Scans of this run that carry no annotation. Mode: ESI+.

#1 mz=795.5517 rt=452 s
m/z (Th)  relative abundance
409.2706  100
410.2744  36
411.2759  10

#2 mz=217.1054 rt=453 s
m/z (Th)  relative abundance
97.1016  13
97.9881  13
98.9994  10
137.0615  7
137.1337  9
155.1001  7
161.0766  7
165.0207  7
175.1197  9
182.1112  7
195.0838  12
196.9172  7
199.0707  8
200.0105  7
201.1033  7
211.1962  10
215.0922  7
217.1054  100

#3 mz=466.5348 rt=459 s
m/z (Th)  relative abundance
170.1633  9
177.1260  6
185.1181  8
223.0659  7
224.0538  8
242.2910  6
246.9664  6
286.9520  8
325.1315  7
330.9349  6
334.2087  8
334.9951  8
343.1786  7
343.2266  7
440.2205  10
463.2877  12
463.7888  7
466.5338  100

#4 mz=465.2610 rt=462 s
m/z (Th)  relative abundance
266.9114  1
281.0561  1
285.1120  1
286.1289  1
299.1180  1
300.1306  2
318.0616  1
321.1607  1
331.2577  1
362.4409  1
391.3051  1
409.1496  1
422.1538  1
423.6845  1
439.8746  1
447.2182  1
463.2911  2
465.2612  100

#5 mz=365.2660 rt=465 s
m/z (Th)  relative abundance
138.0687  11
153.0661  7
158.9649  8
165.0878  7
167.0721  11
180.0790  8
201.0420  7
233.1878  33
237.1704  10
250.1962  8
256.2197  7
299.2045  7
301.2135  7
362.1992  7
363.1609  20
363.1900  11
363.2486  10
365.2660  100

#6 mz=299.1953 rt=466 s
m/z (Th)  relative abundance
97.0646  7
157.1607  9
167.9125  8
171.1465  8
219.2149  13
220.2161  12
221.2197  8
235.1668  8
237.2144  14
239.2343  8
246.2232  8
257.0803  8
258.2879  12
258.8896  8
265.2528  7
283.1792  9
297.1527  8
299.1956  100

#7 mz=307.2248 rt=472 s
m/z (Th)  relative abundance
133.0991  18
143.1084  9
173.1301  7
175.1476  7
191.1454  7
193.1531  9
204.1801  7
207.1721  8
218.9650  9
223.0242  8
237.0622  8
267.0899  7
273.2544  13
291.2643  10
292.2593  7
305.1551  66
305.2540  12
307.2241  100

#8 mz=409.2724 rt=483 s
m/z (Th)  relative abundance
95.0846  7
151.0217  9
166.0634  7
187.0844  9
194.1265  7
195.1316  9
235.1699  7
303.1038  7
324.2101  8
337.1670  9
341.2357  7
360.7308  7
375.3112  7
401.6526  7
406.7097  9
407.1976  13
407.2495  11
409.2711  100

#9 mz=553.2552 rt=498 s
m/z (Th)  relative abundance
156.1043  6
201.0781  6
228.9513  6
267.1844  5
275.0459  6
281.9041  6
286.0326  7
298.3541  5
339.2929  7
365.2689  5
373.0736  6
406.1235  5
419.1817  11
420.1767  5
504.2679  6
551.2941  5
551.3555  29
553.2532  100

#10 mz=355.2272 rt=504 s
m/z (Th)  relative abundance
97.0647  6
155.9530  6
175.8178  6
189.0331  5
211.1036  5
227.1335  6
250.0670  5
253.2115  6
280.1364  5
288.9219  8
313.2955  12
314.2948  5
331.3132  5
333.3008  5
335.2868  6
337.1561  5
353.2495  9
355.2278  100

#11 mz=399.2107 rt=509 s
m/z (Th)  relative abundance
128.1433  5
129.9815  6
167.0934  7
172.0825  5
189.1671  6
198.1316  6
205.1971  5
241.1868  5
242.9736  6
245.1656  7
266.9995  5
296.3229  6
333.8785  6
362.6913  8
397.2358  5
397.2617  6
397.3840  6
399.2113  100

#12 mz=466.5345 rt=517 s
m/z (Th)  relative abundance
173.0965  4
184.0744  4
204.0806  3
214.2550  3
239.0737  4
242.2820  4
283.1745  6
292.9572  4
299.1795  4
314.8394  4
364.2044  3
432.8190  4
441.3362  4
443.1610  4
463.2778  11
463.7798  11
464.2755  7
466.5348  100

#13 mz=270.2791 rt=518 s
m/z (Th)  relative abundance
135.0121  11
159.1304  8
201.0728  7
205.1944  7
220.1630  9
226.8546  7
229.2229  9
230.8801  7
270.2803  100

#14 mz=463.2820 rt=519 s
m/z (Th)  relative abundance
82.0209  79
163.1499  100
205.0775  83
218.1006  87
291.2403  96
295.1952  98
322.1785  88
323.0937  85
385.1100  85
393.2687  77
397.1938  79
404.8299  85
413.4771  75
423.3084  79
429.2089  75
431.4136  77
461.3351  77
461.3997  79

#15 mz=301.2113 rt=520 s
m/z (Th)  relative abundance
97.1098  5
109.1008  4
122.1018  6
142.9846  5
172.0957  5
196.1673  6
222.2322  5
235.1731  4
240.2398  7
245.0787  5
247.2457  4
257.2472  13
258.2518  42
275.2592  7
276.2762  6
299.0670  4
299.2839  4
301.2105  100

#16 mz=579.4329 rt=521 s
m/z (Th)  relative abundance
248.0587  6
279.2244  5
286.3058  5
299.2013  6
301.2104  100
302.2158  20
309.1943  5
334.0859  5
342.2388  5
368.2464  5
440.3679  5
481.4012  5
505.3510  5
535.2099  5
576.7483  6
577.3338  7
577.5133  5
579.4357  81

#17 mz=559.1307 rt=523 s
m/z (Th)  relative abundance
192.2013  4
194.1487  4
260.0728  4
265.0132  5
268.9988  4
291.1895  4
301.2108  100
302.2161  13
304.2380  4
358.0709  4
374.0863  5
407.2162  4
407.2885  5
430.2405  5
481.3316  5
484.3317  5
557.3560  5
559.1346  16

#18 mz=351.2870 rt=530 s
m/z (Th)  relative abundance
100.0751  6
142.1217  5
143.0748  7
149.0201  6
149.1314  6
151.1878  5
160.1370  7
189.1377  6
218.1699  10
225.0413  6
295.1897  9
302.2597  16
303.2664  12
318.1291  7
330.8919  6
349.1812  60
349.2596  6
351.2870  100

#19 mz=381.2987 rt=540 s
m/z (Th)  relative abundance
109.1031  27
110.1052  12
127.1134  11
135.1164  10
163.1120  11
227.2057  10
266.0869  10
271.2075  10
279.2348  9
284.1953  9
315.0809  12
315.2198  19
316.1169  10
338.7297  9
362.1691  10
365.3250  10
379.2549  10
381.2994  100

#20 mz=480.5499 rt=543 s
m/z (Th)  relative abundance
134.0839  7
152.0732  7
168.0650  8
395.1213  8
421.3054  10
422.3214  11
428.1739  9
437.2970  14
438.2981  7
439.3256  9
442.3826  7
455.3229  8
460.7195  8
463.8219  7
467.3648  8
477.1523  10
477.3226  11
480.5500  100

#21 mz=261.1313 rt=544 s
m/z (Th)  relative abundance
62.0224  10
99.8849  5
171.9912  6
185.0429  6
186.1301  7
187.0626  6
208.1414  7
219.1071  6
221.1534  7
224.0307  5
241.1469  6
259.1123  12
259.1492  5
259.2803  11
261.1320  100

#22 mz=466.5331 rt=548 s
m/z (Th)  relative abundance
146.0905  4
150.0915  4
166.0893  3
179.0656  3
207.1010  4
237.0633  5
265.9589  6
288.9120  3
385.2272  3
425.0469  5
425.3341  6
426.3503  5
460.6910  3
463.2639  8
463.3007  6
463.7776  8
464.9255  4
466.5341  100

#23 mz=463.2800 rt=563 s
m/z (Th)  relative abundance
97.1019  47
135.1162  47
151.1465  100
158.9598  87
166.0495  63
173.0787  65
184.0614  68
223.0695  47
243.9426  76
357.1563  47
363.3438  55
393.2157  34
393.7702  46
412.8057  46
415.3977  51
423.2511  49

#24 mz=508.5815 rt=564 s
m/z (Th)  relative abundance
200.9545  8
226.9522  7
243.1197  8
260.1211  6
306.8947  15
371.1685  7
407.2445  6
438.2201  6
439.3186  7
459.2011  6
461.3079  7
466.2952  6
471.3933  7
489.2896  8
492.5255  7
500.4287  6
506.5782  9
508.5823  100

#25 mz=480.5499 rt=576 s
m/z (Th)  relative abundance
209.1385  2
210.1183  2
228.2623  2
235.1634  2
242.2829  2
263.1078  3
288.9247  2
301.1833  3
343.2934  2
354.6700  3
355.7278  4
393.2010  3
439.3238  2
441.2992  2
463.3591  3
477.3046  2
478.7928  3
480.5496  100

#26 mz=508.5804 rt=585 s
m/z (Th)  relative abundance
133.0878  15
177.1049  8
188.1008  7
226.1203  8
230.1454  8
256.2986  10
267.1227  7
289.1682  9
303.1032  7
312.8722  8
369.8822  8
373.2044  8
381.1746  8
403.7527  7
438.2438  7
441.3366  7
499.3460  10
508.5827  100

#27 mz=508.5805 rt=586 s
m/z (Th)  relative abundance
79.0276  7
133.0831  7
184.8880  7
236.2081  8
239.9700  7
268.3078  9
306.8951  15
349.1998  8
397.3870  8
412.7721  7
434.2404  7
437.2425  9
441.3237  7
446.3468  10
450.0588  8
506.3121  11
506.3837  8
508.5792  100

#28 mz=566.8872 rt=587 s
m/z (Th)  relative abundance
226.9510  64
226.9738  36
265.9592  41
275.9607  41
331.1740  35
353.2093  32
362.9235  100
430.9119  32
439.2732  33
474.7810  31
524.3109  33
526.4595  37
532.8647  37
543.3057  32
564.6148  33
565.3086  30
565.3230  35
565.3865  38

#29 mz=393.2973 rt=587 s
m/z (Th)  relative abundance
125.0264  8
126.0388  7
137.0572  7
157.0984  6
189.1289  7
194.1154  7
203.1752  6
231.1706  6
290.2698  6
301.2529  6
302.2554  14
303.2669  43
304.2766  15
305.2768  6
375.2836  15
390.2828  7
391.2185  6
393.2967  100

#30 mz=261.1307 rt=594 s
m/z (Th)  relative abundance
187.0519  7
195.1124  6
259.0862  6
259.1178  6
259.1463  6
259.1751  5
259.2787  7
261.1311  100

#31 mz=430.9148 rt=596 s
m/z (Th)  relative abundance
158.9647  21
158.9848  11
184.8892  10
226.9516  100
227.0013  9
227.9602  12
229.0540  11
294.9382  15
311.2924  10
327.2097  9
391.2345  9
392.1562  9
397.2331  23
415.2470  13
428.2933  10
429.1851  14
429.2334  9
429.3168  29

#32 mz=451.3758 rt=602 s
m/z (Th)  relative abundance
133.0947  5
145.0191  5
184.8882  7
195.0395  4
216.9408  5
269.1923  6
364.1061  5
413.2636  14
414.2619  5
419.7486  8
423.4879  7
447.0203  5
448.2751  8
449.2870  5
451.3738  100

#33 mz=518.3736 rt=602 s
m/z (Th)  relative abundance
226.9478  25
249.0635  22
270.3102  16
279.1408  15
305.1326  38
311.9296  14
312.0034  17
361.1904  100
383.9034  15
395.3350  15
417.2526  21
418.2616  16
451.3723  72
453.3799  15
473.3153  90
474.3217  33
516.4152  14
518.3705  27

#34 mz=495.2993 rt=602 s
m/z (Th)  relative abundance
158.9632  1
212.0673  1
226.9529  9
232.1365  1
288.9191  1
294.9354  2
362.9274  3
419.2922  1
429.1671  1
461.2709  1
463.7748  1
492.2955  1
492.5576  6
492.7946  2
493.2682  1
493.3855  1
493.5461  2
495.3000  100

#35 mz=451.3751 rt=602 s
m/z (Th)  relative abundance
149.0250  5
239.1509  6
249.9030  6
255.9357  5
301.1765  5
317.9055  5
389.1821  5
394.3188  5
407.0388  5
413.2650  13
414.2661  6
419.7610  5
449.2039  7
451.3753  100

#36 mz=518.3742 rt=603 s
m/z (Th)  relative abundance
182.8938  24
226.9514  36
249.0636  22
270.3299  29
305.1308  86
361.1915  47
372.9701  22
382.9292  22
385.8871  23
451.3748  91
452.3783  100
469.8681  25
473.3112  58
485.2894  49
487.8500  33
515.2322  23
516.2679  23
518.3774  49

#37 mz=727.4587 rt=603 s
m/z (Th)  relative abundance
128.9577  10
142.9415  10
158.9596  13
176.9780  9
185.8882  9
226.9471  15
227.0132  10
249.1830  11
271.1211  10
313.1928  9
414.7605  9
435.9556  9
562.8801  12
570.8265  9
635.4445  10
709.4882  13
725.9261  9
727.4577  100

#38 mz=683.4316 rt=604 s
m/z (Th)  relative abundance
159.9746  9
173.0767  9
238.8981  9
242.9201  10
250.2644  10
362.9215  15
430.9146  9
512.9974  10
522.5711  10
550.7578  9
568.8727  12
570.8016  9
597.3313  10
648.3820  9
678.7979  9
680.0897  10
681.4203  11
683.4288  100

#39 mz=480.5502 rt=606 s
m/z (Th)  relative abundance
113.8384  3
184.8878  3
195.0947  3
228.2738  4
256.0783  3
256.3013  4
307.1877  3
331.2134  3
372.2469  3
413.8925  3
419.2177  3
423.1757  3
439.2352  3
441.3023  3
460.3725  3
470.3675  3
478.5086  3
480.5477  100

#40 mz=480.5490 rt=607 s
m/z (Th)  relative abundance
175.9205  2
177.1183  2
232.1274  2
242.2851  2
278.8882  2
291.2331  4
318.1646  2
351.1779  2
354.9062  2
363.1991  2
414.2783  2
428.7920  2
434.1498  2
476.8743  2
478.2742  3
478.3357  2
478.5403  2
480.5499  100

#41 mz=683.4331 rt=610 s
m/z (Th)  relative abundance
152.1043  7
158.9608  8
173.0835  7
173.1385  7
175.1037  8
189.0490  7
191.1867  9
226.9420  9
402.7652  8
429.0758  9
431.2677  7
452.2884  7
526.3569  7
614.3370  8
641.4177  7
679.6957  7
681.4006  9
683.4349  100

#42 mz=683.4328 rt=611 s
m/z (Th)  relative abundance
157.1034  10
227.9561  7
362.9325  9
376.2450  7
441.9356  7
539.5192  9
546.3641  7
565.9828  7
570.8845  7
583.8826  10
592.2031  8
597.3153  9
604.3879  7
650.4282  7
650.9258  8
681.3279  8
681.4751  12
683.4351  100

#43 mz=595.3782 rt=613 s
m/z (Th)  relative abundance
122.0974  10
227.1216  9
261.1943  11
262.1150  8
284.2972  9
320.8650  16
337.3647  12
341.1992  10
362.9285  9
388.8540  19
425.8267  8
503.7824  10
525.2823  18
526.3062  9
526.3610  9
577.5809  13
593.3747  15
595.3785  100

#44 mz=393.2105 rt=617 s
m/z (Th)  relative abundance
127.1446  5
140.0412  5
147.1212  6
150.0274  5
158.9660  5
159.1124  5
173.0860  6
217.0021  5
226.9481  5
242.9326  6
308.9415  5
321.1495  6
331.1412  7
362.1939  7
393.2076  100

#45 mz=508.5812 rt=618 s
m/z (Th)  relative abundance
158.9706  4
184.1014  5
184.8881  4
226.9513  7
243.1158  4
270.3195  5
284.3386  4
288.9244  7
306.8929  8
319.1911  4
323.3505  4
358.7293  4
364.9228  4
441.2855  4
506.3904  4
506.5183  4
506.5638  4
508.5795  100

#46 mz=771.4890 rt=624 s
m/z (Th)  relative abundance
158.9621  23
226.9518  100
228.9612  11
265.9669  14
317.2185  11
333.7230  13
362.9284  19
430.9176  12
498.9056  18
566.8926  12
577.3615  12
702.8518  11
754.2498  11
754.7090  11
755.0043  11
769.4001  11
769.4797  11
771.4874  51

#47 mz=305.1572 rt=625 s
m/z (Th)  relative abundance
225.1852  4
245.1503  6
263.1439  4
302.2834  5
303.1104  12
303.1314  5
305.1578  100

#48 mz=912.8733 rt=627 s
m/z (Th)  relative abundance
226.9507  11
372.7662  3
401.9311  4
442.3029  4
456.8358  3
494.5641  100
495.5680  40
496.5714  11
523.6006  4
591.8724  3
595.2715  3
875.0752  3
910.5523  4

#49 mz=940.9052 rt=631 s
m/z (Th)  relative abundance
158.9645  8
221.0023  8
226.9518  29
242.9363  8
255.0928  9
265.9644  9
351.1297  8
401.9156  8
432.2818  8
494.5615  11
495.5626  12
522.5978  100
523.6019  52
524.6017  13
526.3373  9
566.8763  15
770.8839  13
881.8895  10

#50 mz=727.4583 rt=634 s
m/z (Th)  relative abundance
205.0514  12
226.9508  34
228.1479  9
252.8783  11
253.0685  10
263.1625  11
265.9562  13
456.8378  12
461.3048  11
462.3056  11
497.3156  9
502.8076  10
518.3447  11
591.3853  9
592.8117  14
657.3828  11
685.4349  9
727.4615  100

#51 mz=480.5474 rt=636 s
m/z (Th)  relative abundance
210.1217  4
227.1996  3
228.2324  8
229.0965  4
243.2854  3
256.2574  3
266.9738  4
268.1263  4
311.2945  3
338.1877  3
342.2699  3
365.8865  3
411.2206  6
441.2973  56
442.3011  30
477.3028  4
478.3169  6
480.5494  100

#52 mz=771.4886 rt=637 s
m/z (Th)  relative abundance
117.0982  11
215.0664  9
226.9512  49
266.1939  9
359.9037  9
362.9258  17
430.9130  40
441.3012  12
482.8132  11
494.5721  14
498.9053  37
522.5966  9
566.8933  22
594.1326  11
606.9205  10
634.8788  10
769.5428  9
771.4858  100

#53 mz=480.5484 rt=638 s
m/z (Th)  relative abundance
102.0931  3
184.8894  3
193.9356  4
216.9270  3
223.1354  3
256.2634  5
256.2965  5
267.8790  3
314.1775  3
337.1605  4
338.1589  3
372.9369  3
436.4809  3
441.3005  43
442.3004  20
477.2635  3
477.3025  4
480.5497  100

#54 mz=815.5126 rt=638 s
m/z (Th)  relative abundance
120.1307  11
158.9657  14
186.1224  11
226.9489  11
247.2086  11
342.2173  11
457.3953  10
491.3175  18
548.3629  16
566.8864  13
593.4012  16
661.4550  10
679.4708  11
787.0225  10
802.3278  11
811.5517  14
813.5353  14
815.5150  100

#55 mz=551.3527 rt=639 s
m/z (Th)  relative abundance
129.0529  8
130.0451  7
156.0801  7
210.1330  12
261.0364  7
265.9535  8
270.3074  7
281.9080  8
282.3192  11
474.9385  8
481.2645  16
482.2528  8
493.5688  10
503.2533  9
508.5461  8
511.3191  7
549.4927  11
551.3557  100

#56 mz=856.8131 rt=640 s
m/z (Th)  relative abundance
128.9557  5
226.9518  13
266.1807  5
316.1589  7
438.5033  63
439.5012  24
441.2965  100
441.4044  7
442.3006  37
443.2964  9
453.2832  5
494.5639  13
541.3420  6
637.4587  5
834.8155  5
852.8010  6
853.0684  8
853.5735  9

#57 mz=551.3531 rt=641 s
m/z (Th)  relative abundance
133.0920  10
141.0508  7
215.2608  7
227.2073  8
229.2006  10
271.1575  8
426.2227  10
464.5236  8
466.5161  8
479.2747  8
481.2642  13
482.2814  10
483.2829  8
505.2502  8
549.2847  8
549.3239  13
549.6049  8
551.3522  100

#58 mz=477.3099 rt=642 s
m/z (Th)  relative abundance
136.0054  25
157.0976  27
183.8283  28
184.8849  27
228.2315  57
238.2522  34
256.2577  100
257.2642  31
271.0526  31
284.3110  41
373.2110  33
378.2609  27
424.5069  27
436.1826  27
439.2848  26
441.7744  36
459.2772  68
475.5018  33

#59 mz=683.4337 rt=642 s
m/z (Th)  relative abundance
177.1233  7
188.1415  9
226.9517  11
239.9947  8
384.9214  8
401.9587  8
461.8047  7
468.7981  7
474.3214  7
504.3167  8
512.9932  8
554.3792  9
564.3677  8
598.3925  8
599.3763  7
613.3535  16
681.3778  8
683.4341  100

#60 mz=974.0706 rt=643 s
m/z (Th)  relative abundance
158.9636  5
226.9507  21
362.9244  8
401.9445  4
430.9142  7
438.5011  6
441.2928  9
494.5641  100
495.5692  40
496.5693  5
497.5739  4
502.4948  4
522.5926  5
566.8818  8
592.8068  4
702.8597  9
838.8337  6
971.6021  4

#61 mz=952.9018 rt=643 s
m/z (Th)  relative abundance
174.9317  11
226.9498  27
227.0008  10
242.9265  11
336.9395  14
362.9217  11
441.2890  11
494.0716  14
494.5648  100
495.5652  33
496.5476  15
562.7565  14
872.5740  11
885.8046  11
906.8618  11
948.5921  14
949.3050  16
950.6054  10

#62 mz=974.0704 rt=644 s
m/z (Th)  relative abundance
226.9530  19
294.9444  5
362.9223  6
430.9161  4
493.2855  3
494.5650  100
495.5682  46
496.5700  8
498.8833  3
522.5862  4
566.8856  4
702.8549  5

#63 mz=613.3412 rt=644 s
m/z (Th)  relative abundance
107.9684  7
134.9979  8
183.0740  9
200.9425  10
280.3123  8
311.9293  8
351.4275  8
393.2046  11
474.2913  8
481.4831  9
523.5821  8
554.2341  8
610.4734  8
610.7243  14
611.4160  12
611.4635  7
611.5214  7
613.3378  100

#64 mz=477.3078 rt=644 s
m/z (Th)  relative abundance
149.0200  52
181.0840  59
203.0726  58
215.0861  53
226.9529  78
228.2350  52
256.2647  93
272.9867  45
301.1623  47
310.3040  47
319.1377  50
337.1512  45
343.1396  46
433.3534  45
475.1715  52
475.2670  45
475.3161  100
475.7791  53

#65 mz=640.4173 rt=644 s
m/z (Th)  relative abundance
158.0948  25
210.1123  26
237.9549  27
283.2625  25
299.1142  25
311.3109  24
320.8644  27
391.7930  26
400.8423  23
430.9112  35
493.8638  24
555.2607  23
593.4565  24
620.6553  24
626.4452  27
637.7435  27
638.4021  27
640.4137  100

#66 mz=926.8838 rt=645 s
m/z (Th)  relative abundance
173.1254  11
214.2551  7
226.9519  27
283.1592  8
291.8581  8
325.8713  7
430.9620  7
438.5043  8
441.2987  13
494.5638  100
495.5647  52
496.5648  7
683.2773  12
702.8605  7
721.9733  7
878.5046  9
923.0037  9
924.5079  9

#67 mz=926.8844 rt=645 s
m/z (Th)  relative abundance
203.1404  6
226.9540  19
233.1742  7
362.9274  17
396.2133  6
441.2894  8
445.0985  7
493.2399  6
494.5629  100
495.5674  49
496.5727  14
507.4603  10
508.5778  9
509.5637  6
595.1152  7
637.4163  6
923.1036  7
924.5568  8

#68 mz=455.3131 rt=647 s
m/z (Th)  relative abundance
184.8841  5
193.0240  5
205.0743  5
226.9561  5
240.2756  4
252.8723  7
255.2960  4
289.0836  9
315.1435  7
361.7439  5
436.4999  5
451.2949  5
452.3846  6
452.7444  5
452.8037  5
453.2449  11
453.5240  5
455.3123  100

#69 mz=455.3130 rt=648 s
m/z (Th)  relative abundance
184.8898  6
205.9131  6
218.9358  4
236.8665  4
255.2896  4
275.1087  4
289.0870  4
315.1606  4
320.8585  5
325.2000  4
352.1557  4
378.3279  4
413.2417  4
419.7527  5
421.2219  4
453.2886  7
453.4773  4
455.3126  100

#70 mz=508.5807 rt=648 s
m/z (Th)  relative abundance
175.0372  5
200.1000  5
257.2969  5
265.9627  5
335.1412  5
345.9868  5
381.1803  5
417.2568  6
419.2716  5
437.2383  7
441.2953  19
442.3058  8
451.7879  6
469.3417  6
475.7968  5
487.7707  5
506.5597  9
508.5834  100

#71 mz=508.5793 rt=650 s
m/z (Th)  relative abundance
226.9562  8
243.1273  14
270.3103  8
285.2995  7
301.8746  8
306.8999  6
308.8825  6
381.2044  6
437.2263  15
438.1649  7
441.2973  20
441.3494  7
444.8685  7
480.5233  9
505.1893  7
506.5252  9
506.5670  14
508.5810  100

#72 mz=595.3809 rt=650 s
m/z (Th)  relative abundance
158.9646  11
226.9513  17
239.1633  9
268.3016  8
382.4387  8
388.8505  10
456.8343  9
524.2933  7
524.8521  8
525.2869  19
526.3278  8
534.7719  7
537.2693  9
585.3831  7
593.3650  11
593.4095  16
593.6705  9
595.3807  100

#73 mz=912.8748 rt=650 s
m/z (Th)  relative abundance
226.9534  4
430.9152  3
438.5045  9
439.5015  3
480.5531  4
494.5660  100
495.0855  3
495.5686  38
496.5706  10
566.8979  4
909.5518  3
910.6252  3

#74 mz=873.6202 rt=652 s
m/z (Th)  relative abundance
158.9638  16
189.0247  12
226.9511  49
265.9792  10
362.9290  13
430.9118  16
438.5012  100
439.5005  35
441.2942  59
442.3029  27
455.3117  60
456.3179  13
492.2122  25
498.9008  14
505.2433  13
702.8798  16
869.5839  13
871.6736  13

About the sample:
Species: Cyanobacteria
Instrument: maXis
Preparation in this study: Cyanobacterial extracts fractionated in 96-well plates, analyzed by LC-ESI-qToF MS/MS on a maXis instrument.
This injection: method: LC-ESI-qToF MS/MS, maXis
Data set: Cyanobacteria
MassIVE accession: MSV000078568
